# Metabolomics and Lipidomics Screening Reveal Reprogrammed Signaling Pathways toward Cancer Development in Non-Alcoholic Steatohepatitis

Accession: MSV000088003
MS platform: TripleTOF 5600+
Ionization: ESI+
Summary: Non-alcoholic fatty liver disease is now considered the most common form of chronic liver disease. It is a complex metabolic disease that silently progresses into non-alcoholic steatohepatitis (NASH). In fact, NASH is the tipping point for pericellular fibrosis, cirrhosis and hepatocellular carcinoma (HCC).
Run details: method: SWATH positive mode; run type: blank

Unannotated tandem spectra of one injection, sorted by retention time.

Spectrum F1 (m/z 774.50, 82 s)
* 112.892 -> 13
* 281.047 -> 19
* 296.101 -> 9
* 322.723 -> 7
* 336.701 -> 10
* 355.067 -> 12
* 416.018 -> 19
* 503.105 -> 24
* 505.126 -> 13
* 530.556 -> 12
* 752.566 -> 14
* 756.631 -> 7
* 758.207 -> 100
* 759.198 -> 31
* 760.215 -> 56
* 760.428 -> 7
* 761.203 -> 47
* 762.111 -> 14
* 762.212 -> 7
* 765.233 -> 18
* 765.421 -> 7
* 766.640 -> 7

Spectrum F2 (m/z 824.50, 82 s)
* 112.895 -> 89
* 114.892 -> 57
* 153.091 -> 6
* 221.093 -> 7
* 272.782 -> 17
* 281.044 -> 38
* 334.706 -> 9
* 355.078 -> 100
* 356.083 -> 66
* 430.082 -> 79
* 486.549 -> 11
* 503.111 -> 34
* 530.644 -> 12
* 616.649 -> 37
* 756.375 -> 55
* 758.486 -> 14
* 799.500 -> 42
* 801.394 -> 43
* 808.434 -> 28
* 818.629 -> 43
* 820.424 -> 43

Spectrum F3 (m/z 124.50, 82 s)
* 51.023 -> 16
* 55.054 -> 29
* 57.035 -> 17
* 57.067 -> 15
* 58.066 -> 28
* 59.052 -> 100
* 65.040 -> 30
* 67.053 -> 19
* 72.082 -> 16
* 73.064 -> 24
* 77.039 -> 36
* 79.055 -> 27
* 81.071 -> 26
* 84.960 -> 22
* 91.055 -> 49
* 93.064 -> 26
* 103.055 -> 14
* 105.068 -> 20
* 108.081 -> 14
* 118.087 -> 60
* 119.090 -> 17
* 121.027 -> 35

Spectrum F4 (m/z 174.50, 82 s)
* 55.055 -> 26
* 59.061 -> 78
* 69.071 -> 27
* 79.056 -> 29
* 81.071 -> 29
* 84.961 -> 55
* 91.054 -> 35
* 93.071 -> 38
* 95.086 -> 29
* 118.087 -> 100
* 121.030 -> 30
* 129.065 -> 27
* 134.081 -> 34
* 135.086 -> 26
* 141.066 -> 28
* 149.023 -> 66
* 151.117 -> 26
* 157.096 -> 29
* 158.092 -> 27
* 163.041 -> 37
* 163.117 -> 29
* 170.097 -> 29

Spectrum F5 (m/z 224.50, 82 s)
* 57.070 -> 20
* 59.056 -> 24
* 69.070 -> 30
* 77.039 -> 21
* 91.054 -> 18
* 93.070 -> 18
* 107.084 -> 18
* 111.115 -> 18
* 119.084 -> 38
* 128.061 -> 19
* 129.069 -> 35
* 131.083 -> 19
* 135.116 -> 19
* 145.100 -> 29
* 149.023 -> 83
* 153.128 -> 19
* 155.073 -> 21
* 159.065 -> 25
* 203.139 -> 25
* 205.158 -> 100
* 219.175 -> 20
* 220.178 -> 32

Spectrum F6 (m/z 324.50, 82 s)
* 59.059 -> 100
* 111.115 -> 40
* 112.896 -> 25
* 114.893 -> 40
* 117.069 -> 31
* 163.111 -> 28
* 174.991 -> 32
* 181.075 -> 24
* 183.101 -> 24
* 197.926 -> 51
* 202.085 -> 26
* 204.083 -> 23
* 215.026 -> 22
* 223.070 -> 26
* 267.178 -> 29
* 271.245 -> 23
* 301.133 -> 24
* 301.266 -> 24
* 307.261 -> 26
* 311.138 -> 21
* 311.203 -> 21
* 313.155 -> 28

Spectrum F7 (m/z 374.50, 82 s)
* 73.046 -> 34
* 74.047 -> 6
* 149.024 -> 23
* 199.924 -> 5
* 207.034 -> 5
* 250.969 -> 19
* 252.960 -> 4
* 265.019 -> 8
* 266.019 -> 5
* 266.999 -> 78
* 267.999 -> 27
* 268.993 -> 24
* 269.990 -> 5
* 281.052 -> 17
* 282.057 -> 5
* 285.012 -> 6
* 355.068 -> 100
* 356.069 -> 44
* 357.063 -> 35
* 358.069 -> 12
* 371.099 -> 51
* 372.100 -> 19

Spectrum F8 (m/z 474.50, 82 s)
* 73.046 -> 15
* 147.063 -> 23
* 207.030 -> 20
* 221.083 -> 31
* 281.051 -> 14
* 295.102 -> 16
* 324.985 -> 10
* 341.016 -> 88
* 342.014 -> 26
* 343.015 -> 19
* 369.120 -> 30
* 370.122 -> 11
* 429.091 -> 62
* 430.088 -> 31
* 431.084 -> 23
* 432.096 -> 13
* 445.119 -> 100
* 446.119 -> 52
* 447.120 -> 36
* 448.115 -> 10
* 459.165 -> 19
* 462.145 -> 23

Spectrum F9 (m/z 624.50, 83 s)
* 147.062 -> 7
* 221.083 -> 18
* 223.057 -> 7
* 267.000 -> 8
* 281.050 -> 15
* 295.103 -> 6
* 299.061 -> 9
* 320.722 -> 8
* 355.068 -> 62
* 356.072 -> 31
* 357.068 -> 14
* 371.101 -> 8
* 400.991 -> 7
* 415.058 -> 8
* 603.565 -> 11
* 609.305 -> 6
* 610.185 -> 100
* 610.291 -> 6
* 611.183 -> 55
* 612.175 -> 43
* 613.182 -> 26
* 614.185 -> 12

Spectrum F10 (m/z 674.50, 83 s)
* 59.062 -> 22
* 112.895 -> 19
* 114.892 -> 21
* 221.090 -> 38
* 264.752 -> 14
* 295.096 -> 29
* 320.714 -> 35
* 334.702 -> 15
* 338.694 -> 15
* 341.019 -> 100
* 343.013 -> 15
* 344.012 -> 15
* 355.073 -> 84
* 356.068 -> 30
* 357.078 -> 17
* 400.972 -> 16
* 429.094 -> 92
* 430.090 -> 61
* 431.095 -> 31
* 508.558 -> 18
* 600.477 -> 15
* 656.536 -> 20

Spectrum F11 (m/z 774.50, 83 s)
* 59.059 -> 3
* 112.894 -> 6
* 114.893 -> 8
* 262.765 -> 3
* 281.043 -> 3
* 336.685 -> 7
* 355.063 -> 9
* 369.120 -> 11
* 415.018 -> 15
* 429.102 -> 4
* 430.077 -> 8
* 689.608 -> 5
* 733.510 -> 10
* 758.219 -> 100
* 759.185 -> 10
* 759.230 -> 53
* 760.163 -> 26
* 760.213 -> 18
* 761.213 -> 16

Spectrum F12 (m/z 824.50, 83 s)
* 59.063 -> 9
* 112.898 -> 100
* 114.892 -> 58
* 122.923 -> 30
* 221.084 -> 27
* 260.770 -> 39
* 336.683 -> 11
* 341.018 -> 33
* 470.567 -> 99
* 596.562 -> 59
* 810.427 -> 69
* 817.542 -> 34

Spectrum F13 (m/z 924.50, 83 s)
* 112.895 -> 4
* 206.889 -> 1
* 369.118 -> 3
* 431.091 -> 3
* 548.526 -> 7
* 558.544 -> 6
* 618.555 -> 8
* 648.613 -> 4
* 670.552 -> 6
* 827.486 -> 2
* 860.503 -> 9
* 888.427 -> 7
* 901.800 -> 5
* 902.805 -> 2
* 906.232 -> 22
* 906.292 -> 2
* 907.258 -> 12
* 908.236 -> 14
* 908.411 -> 10
* 909.243 -> 10
* 922.027 -> 100

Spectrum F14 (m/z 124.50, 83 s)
* 55.055 -> 26
* 56.051 -> 13
* 58.066 -> 46
* 59.052 -> 84
* 61.034 -> 13
* 65.040 -> 46
* 67.054 -> 31
* 69.071 -> 32
* 72.081 -> 17
* 73.066 -> 32
* 77.039 -> 31
* 79.056 -> 27
* 81.070 -> 17
* 91.056 -> 50
* 93.070 -> 14
* 95.086 -> 13
* 103.057 -> 17
* 104.070 -> 17
* 118.087 -> 100
* 119.087 -> 20
* 121.031 -> 24
* 122.090 -> 35

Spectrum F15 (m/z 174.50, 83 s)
* 59.059 -> 92
* 73.064 -> 21
* 77.038 -> 25
* 79.052 -> 25
* 81.071 -> 34
* 84.958 -> 25
* 91.053 -> 22
* 93.065 -> 21
* 95.084 -> 25
* 117.070 -> 24
* 118.084 -> 100
* 128.061 -> 23
* 129.068 -> 22
* 135.110 -> 25
* 141.958 -> 23
* 149.021 -> 90
* 149.119 -> 21
* 150.025 -> 25
* 153.126 -> 21
* 163.037 -> 42
* 163.118 -> 21
* 170.098 -> 29

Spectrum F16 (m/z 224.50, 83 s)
* 57.069 -> 14
* 69.069 -> 17
* 95.085 -> 12
* 111.115 -> 19
* 119.084 -> 12
* 121.026 -> 17
* 129.069 -> 19
* 133.100 -> 22
* 135.117 -> 17
* 145.101 -> 12
* 149.021 -> 50
* 158.025 -> 13
* 159.064 -> 21
* 177.127 -> 12
* 205.159 -> 100
* 206.160 -> 19
* 207.038 -> 14
* 207.174 -> 12
* 214.089 -> 13
* 217.107 -> 12
* 219.171 -> 30
* 220.180 -> 35

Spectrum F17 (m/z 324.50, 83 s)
* 59.061 -> 100
* 69.071 -> 19
* 81.071 -> 20
* 85.064 -> 15
* 95.085 -> 22
* 98.987 -> 30
* 109.101 -> 15
* 111.119 -> 24
* 112.895 -> 34
* 114.894 -> 17
* 119.082 -> 16
* 135.121 -> 19
* 149.026 -> 16
* 151.097 -> 18
* 155.071 -> 17
* 159.117 -> 20
* 177.128 -> 15
* 181.116 -> 23
* 194.083 -> 18
* 197.928 -> 35
* 227.100 -> 20
* 309.298 -> 15

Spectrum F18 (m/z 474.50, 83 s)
* 73.046 -> 20
* 147.064 -> 32
* 207.030 -> 21
* 221.085 -> 29
* 222.085 -> 12
* 223.073 -> 12
* 281.052 -> 22
* 295.098 -> 11
* 341.015 -> 87
* 342.017 -> 25
* 343.016 -> 21
* 344.016 -> 11
* 369.120 -> 30
* 429.090 -> 70
* 430.088 -> 18
* 431.086 -> 17
* 445.118 -> 100
* 446.122 -> 38
* 447.113 -> 20
* 448.125 -> 17
* 459.169 -> 12
* 462.144 -> 20

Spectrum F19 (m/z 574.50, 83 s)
* 59.060 -> 35
* 112.898 -> 44
* 221.083 -> 100
* 223.086 -> 35
* 282.062 -> 37
* 308.799 -> 25
* 310.842 -> 25
* 315.215 -> 26
* 323.161 -> 39
* 336.693 -> 26
* 338.680 -> 33
* 340.673 -> 27
* 355.072 -> 27
* 358.679 -> 27
* 427.307 -> 37
* 482.760 -> 32
* 547.529 -> 34
* 550.534 -> 34
* 551.150 -> 34
* 552.228 -> 25
* 552.508 -> 38
* 557.118 -> 26

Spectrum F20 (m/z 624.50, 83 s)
* 221.085 -> 11
* 223.084 -> 4
* 267.005 -> 7
* 281.046 -> 11
* 297.084 -> 5
* 355.069 -> 51
* 356.069 -> 20
* 357.070 -> 12
* 358.060 -> 8
* 369.127 -> 7
* 371.094 -> 10
* 372.103 -> 7
* 400.987 -> 6
* 607.240 -> 14
* 608.346 -> 5
* 609.278 -> 7
* 610.180 -> 100
* 611.183 -> 46
* 612.185 -> 45
* 613.178 -> 5
* 614.191 -> 5
* 615.179 -> 5

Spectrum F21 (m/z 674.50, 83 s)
* 59.060 -> 20
* 112.896 -> 33
* 147.066 -> 15
* 221.085 -> 53
* 225.038 -> 14
* 295.110 -> 78
* 340.686 -> 17
* 341.016 -> 89
* 342.006 -> 34
* 343.021 -> 52
* 355.073 -> 82
* 356.102 -> 23
* 369.134 -> 18
* 390.757 -> 18
* 429.096 -> 100
* 430.087 -> 84
* 431.098 -> 23
* 457.714 -> 20
* 562.538 -> 22
* 583.500 -> 15
* 612.523 -> 15
* 668.489 -> 72

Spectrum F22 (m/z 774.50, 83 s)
* 112.895 -> 9
* 260.758 -> 6
* 281.055 -> 6
* 282.053 -> 12
* 336.692 -> 7
* 343.020 -> 6
* 371.097 -> 9
* 503.098 -> 8
* 503.124 -> 8
* 593.625 -> 8
* 714.602 -> 6
* 719.378 -> 9
* 740.509 -> 9
* 758.217 -> 100
* 759.223 -> 55
* 760.227 -> 57
* 760.320 -> 13
* 761.219 -> 13
* 762.230 -> 24
* 762.982 -> 10
* 763.213 -> 39
* 764.368 -> 6

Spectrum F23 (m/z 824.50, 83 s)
* 59.063 -> 9
* 112.898 -> 90
* 114.899 -> 26
* 221.089 -> 54
* 254.814 -> 10
* 262.765 -> 29
* 281.060 -> 61
* 318.723 -> 32
* 334.696 -> 33
* 355.076 -> 86
* 429.088 -> 62
* 524.557 -> 28
* 546.505 -> 28
* 548.650 -> 14
* 564.502 -> 100
* 634.560 -> 45
* 668.478 -> 16
* 702.531 -> 16
* 705.503 -> 64
* 707.515 -> 32
* 730.474 -> 16
* 764.512 -> 50

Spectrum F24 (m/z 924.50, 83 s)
* 112.895 -> 7
* 114.894 -> 6
* 153.084 -> 3
* 320.715 -> 3
* 429.086 -> 6
* 644.721 -> 8
* 658.482 -> 12
* 852.302 -> 9
* 858.416 -> 4
* 859.413 -> 7
* 862.339 -> 7
* 866.398 -> 9
* 890.252 -> 9
* 906.267 -> 29
* 907.264 -> 13
* 908.275 -> 7
* 910.323 -> 18
* 910.807 -> 9
* 918.448 -> 7
* 922.012 -> 100
* 922.089 -> 7
* 922.957 -> 10

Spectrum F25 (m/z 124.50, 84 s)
* 51.023 -> 21
* 53.040 -> 12
* 55.055 -> 18
* 57.035 -> 12
* 58.066 -> 94
* 59.057 -> 100
* 65.039 -> 30
* 66.045 -> 20
* 67.054 -> 15
* 72.082 -> 13
* 77.039 -> 36
* 79.054 -> 22
* 81.071 -> 15
* 91.055 -> 48
* 104.071 -> 17
* 107.071 -> 13
* 109.008 -> 12
* 109.103 -> 14
* 115.053 -> 21
* 118.088 -> 48
* 121.029 -> 26
* 122.088 -> 15

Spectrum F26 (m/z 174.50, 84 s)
* 55.053 -> 19
* 59.060 -> 63
* 69.068 -> 19
* 73.064 -> 17
* 77.038 -> 20
* 79.054 -> 17
* 81.068 -> 23
* 84.959 -> 37
* 91.053 -> 23
* 93.067 -> 19
* 105.069 -> 20
* 107.085 -> 17
* 117.066 -> 23
* 118.085 -> 100
* 128.061 -> 16
* 135.103 -> 18
* 149.022 -> 61
* 149.120 -> 20
* 156.085 -> 19
* 163.039 -> 25
* 170.096 -> 19
* 171.143 -> 19

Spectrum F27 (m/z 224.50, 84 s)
* 55.054 -> 27
* 57.069 -> 30
* 59.059 -> 35
* 69.069 -> 37
* 77.038 -> 21
* 81.069 -> 19
* 91.053 -> 32
* 95.084 -> 19
* 105.069 -> 21
* 111.116 -> 46
* 119.082 -> 25
* 121.027 -> 28
* 128.063 -> 22
* 129.067 -> 34
* 145.102 -> 26
* 149.024 -> 71
* 159.064 -> 20
* 177.126 -> 20
* 205.158 -> 100
* 217.106 -> 19
* 219.175 -> 37
* 220.181 -> 29

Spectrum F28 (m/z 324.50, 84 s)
* 59.061 -> 100
* 69.071 -> 24
* 98.986 -> 34
* 111.118 -> 26
* 112.896 -> 35
* 119.085 -> 23
* 121.102 -> 28
* 137.057 -> 29
* 137.094 -> 23
* 153.019 -> 23
* 153.070 -> 24
* 187.127 -> 32
* 197.930 -> 60
* 199.167 -> 21
* 201.176 -> 22
* 211.136 -> 22
* 239.144 -> 21
* 251.005 -> 25
* 257.228 -> 33
* 283.181 -> 29
* 307.261 -> 31
* 313.201 -> 22

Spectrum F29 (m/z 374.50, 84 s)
* 59.060 -> 7
* 73.046 -> 51
* 74.046 -> 7
* 147.069 -> 6
* 149.023 -> 26
* 199.923 -> 6
* 250.967 -> 18
* 251.969 -> 6
* 266.998 -> 88
* 268.000 -> 36
* 268.994 -> 28
* 269.996 -> 7
* 281.049 -> 23
* 282.051 -> 8
* 283.048 -> 7
* 285.006 -> 9
* 355.071 -> 100
* 356.073 -> 41
* 357.067 -> 21
* 358.076 -> 9
* 371.102 -> 57
* 372.100 -> 20

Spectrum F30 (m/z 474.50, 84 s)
* 73.047 -> 11
* 147.065 -> 26
* 207.030 -> 20
* 221.085 -> 33
* 281.049 -> 24
* 295.106 -> 18
* 341.018 -> 100
* 342.016 -> 28
* 343.014 -> 19
* 369.122 -> 22
* 370.120 -> 10
* 371.117 -> 14
* 429.092 -> 51
* 430.089 -> 29
* 431.089 -> 27
* 445.122 -> 100
* 446.121 -> 38
* 447.122 -> 33
* 448.109 -> 10
* 459.175 -> 16
* 462.149 -> 19
* 463.147 -> 15

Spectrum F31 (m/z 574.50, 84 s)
* 59.060 -> 34
* 112.893 -> 28
* 123.120 -> 16
* 147.057 -> 27
* 221.086 -> 44
* 222.098 -> 30
* 225.076 -> 17
* 260.770 -> 24
* 262.755 -> 18
* 282.050 -> 19
* 355.062 -> 21
* 374.134 -> 28
* 534.194 -> 60
* 535.200 -> 64
* 535.468 -> 17
* 547.605 -> 26
* 551.224 -> 100
* 552.175 -> 26
* 552.237 -> 26
* 556.235 -> 17
* 557.108 -> 17
* 571.395 -> 26

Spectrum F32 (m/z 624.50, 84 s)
* 221.082 -> 9
* 267.001 -> 3
* 281.048 -> 8
* 295.098 -> 5
* 296.104 -> 4
* 355.066 -> 27
* 356.066 -> 11
* 357.063 -> 8
* 358.068 -> 4
* 371.102 -> 4
* 400.986 -> 3
* 607.261 -> 3
* 608.260 -> 4
* 609.286 -> 9
* 610.183 -> 100
* 610.278 -> 7
* 611.185 -> 75
* 611.512 -> 3
* 612.187 -> 56
* 613.176 -> 22
* 614.182 -> 14
* 618.495 -> 3

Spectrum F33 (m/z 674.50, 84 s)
* 59.059 -> 12
* 112.897 -> 28
* 207.029 -> 22
* 260.761 -> 12
* 266.838 -> 19
* 281.025 -> 13
* 334.688 -> 35
* 336.693 -> 23
* 341.024 -> 58
* 342.016 -> 19
* 342.030 -> 9
* 355.070 -> 43
* 357.064 -> 10
* 358.065 -> 14
* 359.020 -> 19
* 380.697 -> 10
* 396.655 -> 15
* 429.096 -> 100
* 430.092 -> 76
* 431.094 -> 31
* 582.532 -> 24
* 606.265 -> 19

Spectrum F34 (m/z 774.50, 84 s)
* 112.900 -> 12
* 153.101 -> 12
* 221.091 -> 12
* 281.048 -> 45
* 318.720 -> 11
* 318.796 -> 11
* 336.688 -> 17
* 355.057 -> 9
* 357.069 -> 15
* 415.037 -> 10
* 416.042 -> 6
* 429.082 -> 23
* 486.547 -> 7
* 692.442 -> 16
* 694.528 -> 12
* 739.606 -> 9
* 758.221 -> 100
* 759.217 -> 48
* 760.230 -> 63
* 761.195 -> 4
* 761.228 -> 13
* 762.218 -> 13

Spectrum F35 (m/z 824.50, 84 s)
* 112.894 -> 56
* 322.724 -> 27
* 334.691 -> 27
* 355.068 -> 43
* 356.091 -> 38
* 622.564 -> 37
* 636.479 -> 50
* 690.496 -> 26
* 712.486 -> 40
* 720.436 -> 54
* 720.515 -> 40
* 742.543 -> 54
* 755.895 -> 55
* 775.414 -> 42
* 799.897 -> 28
* 802.831 -> 28
* 804.233 -> 28
* 808.524 -> 28
* 814.672 -> 57
* 816.870 -> 43
* 817.488 -> 29
* 820.474 -> 100

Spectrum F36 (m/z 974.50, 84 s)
* 59.060 -> 3
* 112.895 -> 20
* 114.891 -> 13
* 336.691 -> 25
* 470.568 -> 15
* 710.399 -> 100
* 826.387 -> 39
* 881.362 -> 30
* 884.459 -> 30
* 886.918 -> 41
* 898.213 -> 31
* 900.449 -> 10
* 910.248 -> 31
* 916.313 -> 78
* 917.365 -> 21
* 935.479 -> 42
* 941.294 -> 21
* 956.280 -> 11
* 960.249 -> 32
* 971.820 -> 11

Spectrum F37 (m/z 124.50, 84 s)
* 55.054 -> 21
* 57.069 -> 11
* 58.064 -> 40
* 59.052 -> 100
* 61.039 -> 9
* 65.038 -> 17
* 67.053 -> 13
* 69.068 -> 11
* 73.063 -> 14
* 77.038 -> 14
* 79.053 -> 23
* 80.057 -> 10
* 81.069 -> 15
* 91.054 -> 21
* 93.065 -> 17
* 104.067 -> 10
* 105.071 -> 9
* 109.009 -> 22
* 118.087 -> 51
* 119.086 -> 10
* 121.027 -> 13
* 122.075 -> 11

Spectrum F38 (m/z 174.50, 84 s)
* 55.052 -> 24
* 59.058 -> 61
* 77.038 -> 51
* 79.052 -> 33
* 81.068 -> 27
* 91.054 -> 41
* 93.069 -> 30
* 97.967 -> 25
* 115.052 -> 35
* 117.068 -> 26
* 118.086 -> 100
* 119.087 -> 29
* 121.031 -> 26
* 129.068 -> 32
* 133.102 -> 26
* 141.075 -> 33
* 149.022 -> 96
* 155.095 -> 27
* 158.095 -> 25
* 159.074 -> 33
* 163.039 -> 33
* 170.098 -> 26

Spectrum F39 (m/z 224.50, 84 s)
* 69.070 -> 12
* 117.067 -> 10
* 119.086 -> 12
* 121.031 -> 11
* 129.071 -> 18
* 133.102 -> 17
* 141.001 -> 12
* 145.102 -> 13
* 149.025 -> 54
* 155.077 -> 11
* 159.066 -> 15
* 171.038 -> 11
* 177.128 -> 21
* 203.146 -> 15
* 205.161 -> 100
* 206.164 -> 22
* 207.036 -> 10
* 207.165 -> 16
* 217.194 -> 13
* 219.176 -> 26
* 220.183 -> 27
* 221.088 -> 12

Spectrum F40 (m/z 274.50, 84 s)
* 57.071 -> 4
* 59.060 -> 4
* 121.028 -> 4
* 149.024 -> 100
* 150.029 -> 11
* 161.100 -> 3
* 189.128 -> 2
* 205.086 -> 15
* 221.115 -> 3
* 223.100 -> 3
* 229.215 -> 5
* 235.172 -> 3
* 235.203 -> 3
* 237.097 -> 4
* 237.217 -> 3
* 241.126 -> 3
* 245.165 -> 2
* 251.209 -> 3
* 252.185 -> 3
* 259.206 -> 5
* 260.212 -> 3
* 271.194 -> 3

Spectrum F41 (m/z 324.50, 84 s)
* 59.061 -> 100
* 112.896 -> 35
* 114.894 -> 24
* 167.074 -> 20
* 189.124 -> 19
* 197.927 -> 20
* 199.168 -> 34
* 203.119 -> 22
* 223.070 -> 41
* 250.995 -> 26
* 251.136 -> 25
* 257.249 -> 26
* 263.235 -> 20
* 265.211 -> 30
* 271.225 -> 23
* 279.091 -> 23
* 291.155 -> 29
* 299.264 -> 23
* 300.237 -> 27
* 307.253 -> 47
* 313.283 -> 34
* 316.178 -> 28

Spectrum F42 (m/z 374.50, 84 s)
* 73.046 -> 29
* 112.896 -> 4
* 129.053 -> 4
* 149.023 -> 21
* 167.033 -> 4
* 199.921 -> 7
* 250.968 -> 15
* 251.968 -> 4
* 265.017 -> 4
* 266.998 -> 86
* 267.998 -> 26
* 268.995 -> 22
* 281.049 -> 22
* 282.053 -> 5
* 285.007 -> 11
* 351.929 -> 4
* 355.069 -> 100
* 356.070 -> 40
* 357.067 -> 22
* 358.068 -> 6
* 371.100 -> 46
* 372.102 -> 22

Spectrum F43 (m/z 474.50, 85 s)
* 73.046 -> 25
* 147.065 -> 50
* 148.068 -> 13
* 149.044 -> 19
* 207.032 -> 53
* 208.034 -> 11
* 221.086 -> 34
* 281.052 -> 28
* 282.055 -> 14
* 295.104 -> 16
* 324.985 -> 32
* 341.018 -> 100
* 342.017 -> 36
* 343.017 -> 31
* 369.117 -> 12
* 429.089 -> 20
* 430.092 -> 21
* 431.089 -> 10
* 445.125 -> 49
* 446.121 -> 19
* 447.123 -> 13
* 462.151 -> 12

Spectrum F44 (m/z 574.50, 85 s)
* 59.062 -> 23
* 112.892 -> 20
* 114.891 -> 37
* 147.067 -> 23
* 221.083 -> 48
* 222.084 -> 64
* 254.818 -> 20
* 260.761 -> 34
* 264.771 -> 45
* 280.821 -> 21
* 282.850 -> 21
* 285.226 -> 22
* 334.687 -> 55
* 355.070 -> 32
* 356.076 -> 48
* 357.098 -> 24
* 484.567 -> 37
* 498.743 -> 76
* 535.203 -> 29
* 551.214 -> 100
* 553.237 -> 30
* 570.197 -> 20

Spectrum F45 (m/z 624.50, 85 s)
* 147.063 -> 11
* 221.083 -> 32
* 222.088 -> 11
* 266.999 -> 23
* 267.994 -> 6
* 269.001 -> 11
* 281.051 -> 31
* 282.049 -> 8
* 283.049 -> 7
* 295.101 -> 5
* 299.063 -> 7
* 327.966 -> 5
* 355.067 -> 74
* 356.070 -> 25
* 357.069 -> 15
* 400.976 -> 16
* 401.989 -> 12
* 609.291 -> 8
* 610.176 -> 100
* 611.183 -> 51
* 612.180 -> 37
* 613.177 -> 8

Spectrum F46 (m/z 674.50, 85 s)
* 59.062 -> 19
* 112.896 -> 13
* 207.034 -> 27
* 221.082 -> 46
* 223.080 -> 15
* 262.763 -> 33
* 281.060 -> 43
* 316.781 -> 12
* 336.699 -> 19
* 338.726 -> 13
* 341.018 -> 83
* 342.018 -> 41
* 343.031 -> 32
* 355.077 -> 97
* 356.079 -> 19
* 356.682 -> 19
* 429.100 -> 100
* 430.090 -> 96
* 431.084 -> 75
* 445.129 -> 22
* 470.559 -> 22
* 654.237 -> 17

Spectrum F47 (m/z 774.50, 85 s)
* 112.899 -> 8
* 281.051 -> 24
* 282.048 -> 7
* 334.706 -> 7
* 341.019 -> 15
* 416.039 -> 8
* 429.091 -> 8
* 505.101 -> 17
* 630.464 -> 13
* 674.428 -> 10
* 686.484 -> 9
* 694.392 -> 14
* 700.444 -> 16
* 754.381 -> 7
* 758.234 -> 100
* 759.223 -> 85
* 760.217 -> 39
* 760.275 -> 24
* 761.222 -> 46
* 762.219 -> 20
* 766.536 -> 11
* 772.318 -> 11

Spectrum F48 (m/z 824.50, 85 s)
* 59.057 -> 44
* 112.898 -> 97
* 114.896 -> 8
* 153.093 -> 37
* 196.850 -> 11
* 221.083 -> 22
* 336.707 -> 69
* 355.067 -> 100
* 356.068 -> 64
* 357.059 -> 65
* 429.105 -> 62
* 572.516 -> 54
* 590.573 -> 18
* 654.479 -> 58
* 722.487 -> 61
* 778.477 -> 21
* 801.483 -> 64
* 809.415 -> 86
* 815.506 -> 65
* 822.328 -> 22

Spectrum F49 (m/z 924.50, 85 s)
* 112.895 -> 2
* 114.894 -> 5
* 190.819 -> 2
* 266.851 -> 1
* 582.641 -> 3
* 792.452 -> 8
* 830.370 -> 4
* 864.384 -> 10
* 903.842 -> 17
* 907.348 -> 9
* 909.256 -> 19
* 922.007 -> 100

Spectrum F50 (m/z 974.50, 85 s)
* 59.062 -> 28
* 112.898 -> 100
* 114.896 -> 32
* 139.908 -> 7
* 153.091 -> 7
* 260.763 -> 29
* 486.568 -> 40
* 715.440 -> 32
* 790.355 -> 34
* 802.395 -> 17
* 844.346 -> 35
* 866.237 -> 35
* 890.306 -> 18
* 903.388 -> 36
* 912.328 -> 18
* 934.809 -> 55
* 954.201 -> 56
* 960.209 -> 37

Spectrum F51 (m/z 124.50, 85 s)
* 51.022 -> 13
* 53.037 -> 14
* 55.053 -> 48
* 56.049 -> 14
* 57.069 -> 11
* 58.065 -> 55
* 59.053 -> 100
* 61.035 -> 15
* 65.038 -> 53
* 73.064 -> 16
* 77.038 -> 51
* 78.039 -> 11
* 79.054 -> 40
* 81.070 -> 35
* 91.053 -> 46
* 92.052 -> 12
* 93.062 -> 17
* 95.049 -> 13
* 106.068 -> 14
* 108.081 -> 11
* 109.010 -> 29
* 118.086 -> 33

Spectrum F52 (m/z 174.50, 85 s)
* 55.054 -> 25
* 59.058 -> 68
* 69.070 -> 29
* 73.065 -> 28
* 81.067 -> 41
* 84.959 -> 38
* 91.053 -> 31
* 93.067 -> 30
* 107.084 -> 42
* 115.055 -> 27
* 118.087 -> 100
* 119.086 -> 25
* 121.029 -> 29
* 121.097 -> 26
* 129.068 -> 31
* 135.042 -> 26
* 141.072 -> 26
* 141.958 -> 23
* 149.024 -> 72
* 163.039 -> 31
* 165.065 -> 32
* 170.097 -> 30

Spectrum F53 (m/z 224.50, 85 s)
* 57.070 -> 19
* 59.061 -> 27
* 65.039 -> 17
* 69.069 -> 19
* 77.038 -> 21
* 91.054 -> 32
* 93.074 -> 19
* 105.068 -> 20
* 119.084 -> 23
* 121.030 -> 26
* 128.063 -> 21
* 129.071 -> 24
* 135.118 -> 20
* 137.095 -> 18
* 143.086 -> 32
* 145.104 -> 28
* 149.024 -> 80
* 159.068 -> 26
* 205.159 -> 100
* 206.162 -> 17
* 219.175 -> 24
* 220.181 -> 26

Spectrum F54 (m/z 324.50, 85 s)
* 59.059 -> 100
* 69.069 -> 14
* 71.084 -> 19
* 98.984 -> 11
* 111.116 -> 28
* 112.896 -> 22
* 117.064 -> 13
* 135.114 -> 11
* 159.095 -> 12
* 174.994 -> 10
* 195.104 -> 10
* 197.926 -> 33
* 205.140 -> 13
* 209.104 -> 14
* 221.116 -> 20
* 223.062 -> 13
* 225.154 -> 14
* 239.159 -> 19
* 252.999 -> 13
* 277.208 -> 10
* 281.049 -> 19
* 313.274 -> 11

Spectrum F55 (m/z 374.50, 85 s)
* 73.047 -> 34
* 74.048 -> 6
* 129.055 -> 5
* 149.025 -> 27
* 199.926 -> 5
* 250.968 -> 13
* 265.018 -> 6
* 267.000 -> 99
* 268.002 -> 37
* 268.997 -> 25
* 269.996 -> 5
* 270.987 -> 4
* 281.050 -> 22
* 282.053 -> 5
* 284.049 -> 4
* 285.011 -> 11
* 355.070 -> 100
* 356.071 -> 46
* 357.067 -> 32
* 358.068 -> 6
* 371.102 -> 45
* 372.106 -> 17

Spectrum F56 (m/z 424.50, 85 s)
* 59.061 -> 46
* 73.048 -> 52
* 112.894 -> 49
* 114.893 -> 48
* 147.066 -> 71
* 149.025 -> 79
* 171.136 -> 42
* 185.121 -> 43
* 203.136 -> 48
* 207.034 -> 95
* 208.032 -> 42
* 221.086 -> 100
* 222.084 -> 56
* 225.046 -> 42
* 281.051 -> 66
* 295.105 -> 80
* 296.103 -> 40
* 341.026 -> 92
* 355.070 -> 37
* 369.124 -> 63
* 385.143 -> 43
* 399.340 -> 63

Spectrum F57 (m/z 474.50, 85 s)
* 147.067 -> 17
* 207.032 -> 19
* 221.085 -> 16
* 281.054 -> 22
* 295.105 -> 16
* 341.022 -> 78
* 342.023 -> 26
* 343.018 -> 13
* 369.125 -> 23
* 370.126 -> 9
* 429.092 -> 58
* 430.090 -> 25
* 431.088 -> 13
* 432.087 -> 7
* 444.147 -> 12
* 445.121 -> 100
* 446.117 -> 67
* 447.123 -> 35
* 448.123 -> 13
* 459.181 -> 14
* 462.155 -> 12
* 463.146 -> 11

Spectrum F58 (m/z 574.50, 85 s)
* 59.059 -> 28
* 112.894 -> 30
* 221.083 -> 56
* 222.086 -> 25
* 223.078 -> 51
* 281.053 -> 38
* 303.240 -> 26
* 334.686 -> 34
* 338.687 -> 48
* 344.734 -> 28
* 355.055 -> 100
* 370.124 -> 29
* 428.731 -> 31
* 504.602 -> 25
* 514.590 -> 34
* 551.210 -> 27
* 552.211 -> 44
* 552.268 -> 26
* 554.524 -> 35
* 558.505 -> 27
* 560.379 -> 80
* 563.549 -> 27

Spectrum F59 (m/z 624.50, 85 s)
* 114.892 -> 4
* 221.084 -> 17
* 222.086 -> 5
* 266.998 -> 8
* 268.001 -> 4
* 281.050 -> 9
* 355.069 -> 40
* 356.067 -> 28
* 357.070 -> 12
* 358.066 -> 5
* 400.992 -> 11
* 416.044 -> 4
* 417.027 -> 4
* 489.061 -> 7
* 577.152 -> 5
* 609.296 -> 14
* 610.180 -> 100
* 611.177 -> 59
* 611.544 -> 5
* 612.188 -> 36
* 613.180 -> 20
* 614.172 -> 8

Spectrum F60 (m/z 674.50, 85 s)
* 112.895 -> 25
* 114.892 -> 17
* 147.065 -> 16
* 221.087 -> 47
* 281.051 -> 33
* 283.048 -> 17
* 320.721 -> 19
* 334.690 -> 19
* 336.696 -> 19
* 341.016 -> 72
* 343.028 -> 19
* 355.077 -> 66
* 357.068 -> 20
* 370.678 -> 20
* 429.092 -> 100
* 430.087 -> 70
* 431.083 -> 43
* 432.090 -> 30
* 445.132 -> 22
* 488.686 -> 23
* 491.675 -> 23
* 493.020 -> 17

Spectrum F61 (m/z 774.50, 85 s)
* 112.894 -> 55
* 262.760 -> 20
* 281.052 -> 72
* 282.059 -> 43
* 283.050 -> 23
* 297.117 -> 18
* 334.703 -> 32
* 336.681 -> 20
* 341.020 -> 25
* 429.092 -> 67
* 431.078 -> 17
* 468.573 -> 29
* 504.122 -> 48
* 564.589 -> 19
* 568.556 -> 38
* 616.513 -> 27
* 630.393 -> 27
* 743.209 -> 22
* 758.242 -> 100
* 759.222 -> 89
* 760.223 -> 74
* 761.216 -> 41

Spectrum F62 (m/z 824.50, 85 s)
* 112.893 -> 27
* 114.896 -> 19
* 221.083 -> 9
* 355.073 -> 17
* 528.516 -> 13
* 692.557 -> 23
* 710.504 -> 23
* 728.486 -> 16
* 732.582 -> 24
* 738.392 -> 100
* 744.599 -> 32
* 747.461 -> 32
* 778.402 -> 33
* 779.363 -> 33
* 782.454 -> 25
* 792.377 -> 25
* 795.501 -> 17
* 799.485 -> 66
* 806.358 -> 33
* 808.531 -> 33
* 813.398 -> 63
* 820.470 -> 34

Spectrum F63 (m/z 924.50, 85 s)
* 59.062 -> 2
* 112.896 -> 6
* 114.896 -> 8
* 221.087 -> 2
* 344.717 -> 1
* 658.474 -> 2
* 751.432 -> 6
* 759.370 -> 4
* 786.453 -> 4
* 801.451 -> 2
* 843.493 -> 8
* 854.257 -> 8
* 854.428 -> 8
* 873.355 -> 6
* 893.474 -> 8
* 906.251 -> 10
* 906.293 -> 10
* 907.264 -> 16
* 908.262 -> 17
* 909.255 -> 10
* 922.019 -> 100
